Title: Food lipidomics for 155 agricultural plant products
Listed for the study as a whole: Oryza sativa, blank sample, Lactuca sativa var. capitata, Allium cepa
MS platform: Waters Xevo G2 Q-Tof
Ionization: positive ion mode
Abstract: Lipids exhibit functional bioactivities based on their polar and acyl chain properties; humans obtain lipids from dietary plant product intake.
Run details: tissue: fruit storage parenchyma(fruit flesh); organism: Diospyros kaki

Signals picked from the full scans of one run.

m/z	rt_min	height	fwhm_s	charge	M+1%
200.166	0.33	3.2e2	6	-	-
172.133	0.34	5.6e2	7	-	-
215.165	0.34	2.5e2	3	-	-
231.174	0.35	2.3e2	3	-	-
171.146	0.35	7.1e2	10	-	-
207.160	0.35	3.6e2	6	-	-
226.181	0.36	4.7e2	2	-	-
251.187	0.36	2.7e2	3	-	-
152.081	0.36	2.6e2	2	-	-
101.059	0.36	5.7e2	1	-	-
155.109	0.36	4.2e2	3	-	-
149.023	0.37	4.0e2	2	-	-
107.068	0.37	2.3e2	2	-	-
163.132	0.37	3.8e2	3	-	-
199.169	0.38	3.4e2	2	-	-
155.975	0.39	3.9e2	3	-	-
169.130	0.39	2.7e2	2	-	-
146.980	0.39	2.7e2	4	-	-
205.146	0.40	3.6e2	2	-	-
190.961	0.40	4.6e2	2	-	-
169.136	0.41	2.9e2	2	-	-
171.150	0.43	6.8e2	10	-	-
228.195	0.43	4.8e2	2	-	-
205.141	0.43	4.4e2	2	-	-
190.954	0.43	5.6e2	2	-	-
144.983	0.44	6.0e2	7	-	-
118.084	0.45	2.4e2	1	-	-
170.133	0.46	4.0e2	2	-	-
228.190	0.47	4.0e2	3	-	-
228.194	0.49	3.8e2	4	-	-
279.091	0.49	2.8e2	1	-	-
241.209	0.49	2.5e2	2	-	-
149.931	0.49	8.0e2	5	-	-
122.070	0.50	2.4e2	1	-	-
250.210	0.53	2.4e2	1	-	-
197.003	0.53	5.6e2	7	-	-
158.158	0.53	2.6e2	2	-	-
149.020	0.54	2.3e2	3	-	-
144.979	0.54	4.4e2	3	-	-
149.025	0.54	2.9e2	2	-	-
182.987	0.54	4.8e2	3	-	-
173.154	0.54	3.5e2	2	-	-
155.971	0.55	3.8e2	2	-	-
255.156	0.55	2.9e2	4	-	-
146.981	0.55	2.4e2	5	-	-
197.006	0.55	3.9e2	2	-	-
128.108	0.55	3.2e2	1	-	-
147.930	0.57	7.0e2	3	-	-
199.168	0.58	3.8e2	3	-	-
115.113	0.58	2.5e2	1	-	-
188.958	0.59	6.2e2	4	-	-
158.152	0.59	4.2e2	1	-	-
144.986	0.60	2.5e2	3	-	-
251.187	0.60	4.2e2	2	-	-
197.036	0.60	2.6e2	2	-	-
197.122	0.62	3.4e2	1	-	-
227.197	0.65	4.3e2	2	-	-
173.154	0.65	2.3e2	3	-	-
146.982	0.66	3.7e2	4	-	-
149.022	0.66	3.0e2	2	-	-
169.130	0.66	2.7e2	4	-	-
188.955	0.69	6.3e2	3	-	-
149.025	0.69	2.6e2	4	-	-
170.132	0.70	5.7e2	3	-	-
225.197	0.71	2.4e2	1	-	-
197.002	0.72	5.3e2	10	-	-
129.101	0.72	2.6e2	2	-	-
149.019	0.73	3.7e2	2	-	-
188.961	0.74	7.2e2	2	-	-
188.957	0.76	8.1e2	3	-	-
182.980	0.76	2.3e2	2	-	-
149.929	0.76	6.6e2	2	-	-
171.153	0.76	4.7e2	2	-	-
149.933	0.76	5.7e2	3	-	-
129.102	0.78	2.4e2	3	-	-
170.129	0.78	4.3e2	3	-	-
144.982	0.79	7.7e2	3	-	-
146.976	0.79	3.7e2	2	-	-
196.998	0.80	5.0e2	1	-	-
199.172	0.80	3.5e2	2	-	-
155.971	0.80	3.3e2	2	-	-
170.133	0.81	4.3e2	2	-	-
279.094	0.81	2.6e2	2	-	-
155.974	0.82	3.8e2	4	-	-
207.159	0.82	2.5e2	1	-	-
171.149	0.84	7.8e2	15	-	-
197.002	0.84	6.0e2	3	-	-
149.025	0.84	2.4e2	2	-	-
190.957	0.85	6.7e2	9	-	-
244.266	0.85	3.3e2	1	-	-
182.984	0.89	4.1e2	6	-	-
196.999	0.90	5.2e2	3	-	-
146.981	0.90	3.3e2	1	-	-
111.090	0.91	2.5e2	2	-	-
149.025	0.91	4.7e2	2	-	-
144.982	0.91	6.3e2	3	-	-
190.961	0.93	3.7e2	2	-	-
198.186	0.94	2.5e2	2	-	-
153.128	0.95	2.3e2	4	-	-
199.173	0.96	2.6e2	5	-	-
